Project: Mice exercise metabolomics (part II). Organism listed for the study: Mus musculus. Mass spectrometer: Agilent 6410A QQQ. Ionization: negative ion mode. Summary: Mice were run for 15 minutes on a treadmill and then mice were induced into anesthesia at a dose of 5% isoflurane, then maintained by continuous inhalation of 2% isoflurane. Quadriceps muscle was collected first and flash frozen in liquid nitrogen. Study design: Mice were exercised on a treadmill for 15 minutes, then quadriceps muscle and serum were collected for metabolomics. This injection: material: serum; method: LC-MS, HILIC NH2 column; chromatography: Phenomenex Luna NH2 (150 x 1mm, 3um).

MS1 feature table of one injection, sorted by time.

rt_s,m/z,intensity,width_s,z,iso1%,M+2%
1312,157.125,1.5e3,55,-,-,-
1312,260.922,1.2e3,67,-,-,-
1312,255.826,1.1e3,18,-,-,-
1312,331.919,8.6e2,16,-,-,-
1312,171.144,7.3e2,9,-,-,-
1313,297.825,1.5e3,33,-,-,-
1313,293.894,7.2e2,10,-,-,-
1314,439.878,8.4e2,48,-,-,-
1314,705.993,6.9e2,130,-,-,-
1315,197.810,2.0e3,95,-,-,-
1315,196.905,1.2e3,15,-,-,-
1315,299.820,1.0e3,6,-,-,-
1315,635.360,7.1e2,12,-,-,-
1316,162.841,1.5e3,20,-,-,-
1317,395.868,8.1e2,8,-,-,-
1317,211.935,7.3e2,18,-,-,-
1317,256.239,7.0e2,16,-,-,-
1320,116.965,9.8e2,39,-,-,-
1321,268.903,8.1e2,37,-,-,-
1321,461.271,6.9e2,40,-,-,-
1321,164.839,6.6e2,38,-,-,-
1322,176.048,1.2e3,21,-,-,-
1322,442.870,1.0e3,161,-,-,-
1323,249.037,1.0e3,9,-,-,-
1323,477.261,9.9e2,13,-,-,-
1323,156.952,8.4e2,11,-,-,-
1323,398.867,7.5e2,9,-,-,-
1324,366.892,1.9e3,48,-,-,-
1325,174.959,2.1e3,11,-,-,-
1325,193.056,7.2e2,29,-,-,-
1326,332.918,1.7e3,56,-,-,-
1326,259.923,1.6e3,9,-,-,-
1326,338.899,1.4e3,110,-,-,-
1326,397.864,1.1e3,21,-,-,-
1327,283.267,1.5e3,68,-,-,-
1327,255.827,1.1e3,9,-,-,-
1328,350.863,8.7e2,16,-,-,-
1329,198.960,1.1e3,7,-,-,-
1329,395.873,1.0e3,33,-,-,-
1330,310.904,2.1e3,116,-,-,-
1330,313.910,1.3e3,85,-,-,-
1330,199.807,1.1e3,26,-,-,-
1331,219.848,1.1e3,46,-,-,-
1331,256.240,8.8e2,25,-,-,-
1331,398.871,7.8e2,7,-,-,-
1332,160.845,1.5e3,48,-,-,-
1332,290.908,9.3e2,56,-,-,-
1332,211.933,6.8e2,10,-,-,-
1333,372.972,9.2e2,19,-,-,-
1334,156.948,9.6e2,34,-,-,-
1334,329.925,9.3e2,96,-,-,-
1334,59.016,8.8e2,14,-,-,-
1334,289.910,8.0e2,7,-,-,-
1335,440.872,1.6e3,13,-,-,-
1335,276.931,1.2e3,6,-,-,-
1335,208.075,7.6e2,68,-,-,-
1336,325.018,6.6e2,10,-,-,-
1337,257.822,1.1e3,11,-,-,-
1337,331.924,8.5e2,20,-,-,-
1338,171.141,1.1e3,44,-,-,-
1338,500.842,8.2e2,39,-,-,-
1338,177.042,7.4e2,13,-,-,-
1339,314.908,2.1e3,73,-,-,-
1339,134.896,8.1e2,40,-,-,-
1339,233.062,7.1e2,18,-,-,-
1340,297.823,1.3e3,7,-,-,-
1341,174.958,2.0e3,61,-,-,-
1341,155.948,1.1e3,13,-,-,-
1341,116.965,9.3e2,27,-,-,-
1341,255.824,8.9e2,13,-,-,-
1342,335.904,1.9e3,26,-,-,-
1343,299.823,9.7e2,31,-,-,-
1343,338.989,7.0e2,14,-,-,-
1344,259.922,1.6e3,15,-,-,-
1344,313.914,1.2e3,13,-,-,-
1345,261.060,9.2e2,7,-,-,-
1346,249.040,1.2e3,27,-,-,-
1346,199.000,7.7e2,15,-,-,-
1346,186.978,7.6e2,17,-,-,-
1347,412.826,9.4e2,23,-,-,-
1347,156.951,9.2e2,19,-,-,-
1347,473.850,7.4e2,26,-,-,-
1348,310.905,2.0e3,44,-,-,-
1348,414.879,1.1e3,46,-,-,-
1348,352.861,9.8e2,57,-,-,-
1348,248.976,9.2e2,28,-,-,-
1348,184.988,7.5e2,26,-,-,-
1348,433.302,6.8e2,20,-,-,-
1349,272.887,2.1e3,115,-,-,-
1349,276.935,1.2e3,17,-,-,-
1349,158.931,1.1e3,8,-,-,-
1349,143.110,9.2e2,53,-,-,-
1350,581.951,1.5e3,11,-,-,-
1350,559.939,9.0e2,10,-,-,-
1350,186.974,8.3e2,25,-,-,-
1350,424.006,7.5e2,7,-,-,-
1350,158.927,7.4e2,11,-,-,-
1351,578.823,9.5e2,12,-,-,-
1351,565.946,9.2e2,12,-,-,-
1351,476.842,8.7e2,38,-,-,-
1351,230.919,8.3e2,54,-,-,-
1352,337.902,1.9e3,83,-,-,-
1352,257.930,1.8e3,10,-,-,-
1352,354.960,8.6e2,14,-,-,-
1352,578.817,7.7e2,49,-,-,-
1353,397.869,1.2e3,10,-,-,-
1353,475.844,1.2e3,80,-,-,-
1354,705.994,7.4e2,48,-,-,-
1355,372.973,1.1e3,51,-,-,-
1355,162.844,9.5e2,10,-,-,-
1355,285.102,9.0e2,26,-,-,-
1356,193.058,9.4e2,23,-,-,-
1357,283.266,1.6e3,26,-,-,-
1358,318.894,7.6e2,13,-,-,-
1359,196.906,1.6e3,49,-,-,-
1359,477.264,7.4e2,19,-,-,-
1361,968.004,6.7e2,46,-,-,-
1362,311.911,1.7e3,50,-,-,-
1362,313.909,1.4e3,29,-,-,-
1362,397.865,1.3e3,29,-,-,-
1362,260.922,1.2e3,47,-,-,-
1362,255.826,8.9e2,30,-,-,-
1363,257.820,9.6e2,12,-,-,-
1363,855.978,7.5e2,44,-,-,-
1365,194.911,1.1e3,15,-,-,-
1365,249.041,1.1e3,38,-,-,-
1365,439.877,8.8e2,48,-,-,-
1365,211.934,7.6e2,29,-,-,-
1365,261.057,7.2e2,7,-,-,-
1367,173.964,2.1e3,6,-,-,-
1367,276.936,1.2e3,17,-,-,-
1367,260.926,9.9e2,14,-,-,-
1367,199.004,7.9e2,29,-,-,-
1368,442.019,8.5e2,28,-,-,-
1368,261.064,8.3e2,6,-,-,-
1369,290.912,9.6e2,11,-,-,-
1369,325.025,6.5e2,14,-,-,-
1370,162.844,1.2e3,17,-,-,-
1372,209.940,1.9e3,14,-,-,-
1372,310.908,1.9e3,9,-,-,-
1372,174.962,1.6e3,10,-,-,-
1372,230.922,7.3e2,8,-,-,-
1373,313.914,1.6e3,17,-,-,-
1373,156.946,9.9e2,8,-,-,-
1373,219.847,8.6e2,22,-,-,-
1373,318.894,7.2e2,13,-,-,-
1375,186.978,9.9e2,22,-,-,-
1375,433.295,6.6e2,6,-,-,-
1376,283.264,1.3e3,13,-,-,-
1377,196.909,1.3e3,6,-,-,-
1378,195.813,1.9e3,47,-,-,-
1378,156.951,9.5e2,14,-,-,-
1378,261.061,8.7e2,13,-,-,-
1378,294.893,7.8e2,4,-,-,-
1378,256.240,6.8e2,5,-,-,-
1379,268.904,7.8e2,29,-,-,-
1379,171.141,7.0e2,27,-,-,-
1380,257.926,2.2e3,22,-,-,-
1380,440.876,1.8e3,56,-,-,-
1380,257.819,1.0e3,10,-,-,-
1380,285.099,9.7e2,33,-,-,-
1380,230.918,9.4e2,19,-,-,-
1380,198.999,9.3e2,12,-,-,-
1380,193.058,9.1e2,12,-,-,-
1381,155.949,1.4e3,27,-,-,-
1381,248.975,1.1e3,9,-,-,-
1381,293.894,9.0e2,20,-,-,-
1381,489.281,6.6e2,27,-,-,-
1382,880.023,9.6e2,60,-,-,-
1382,325.019,7.1e2,8,-,-,-
1384,276.936,1.2e3,18,-,-,-
1384,398.866,1.1e3,66,-,-,-
1384,116.964,8.6e2,24,-,-,-
1384,174.062,7.0e2,20,-,-,-
1385,370.869,1.0e3,36,-,-,-
1385,439.876,9.6e2,23,-,-,-
1385,290.904,7.3e2,7,-,-,-
1385,186.976,7.2e2,17,-,-,-
1386,259.923,1.7e3,15,-,-,-
1386,395.869,1.4e3,70,-,-,-
1386,297.825,1.3e3,37,-,-,-
1387,214.917,1.7e3,28,-,-,-
1387,257.822,8.8e2,15,-,-,-
1388,199.005,8.5e2,7,-,-,-
1388,255.827,8.0e2,12,-,-,-
1388,705.990,6.5e2,14,-,-,-
1389,248.972,1.0e3,26,-,-,-
1389,115.078,9.5e2,26,-,-,-
1389,256.234,6.8e2,12,-,-,-
1390,209.936,1.7e3,47,-,-,-
1390,503.276,8.3e2,16,-,-,-
1391,318.891,1.0e3,20,-,-,-
1392,162.841,1.3e3,24,-,-,-
1392,260.921,1.1e3,15,-,-,-
1393,195.816,1.4e3,7,-,-,-
1393,157.126,1.2e3,27,-,-,-
1393,997.014,1.0e3,69,-,-,-
1393,299.822,9.3e2,42,-,-,-
1393,208.076,9.2e2,10,-,-,-
1394,310.905,2.2e3,12,-,-,-
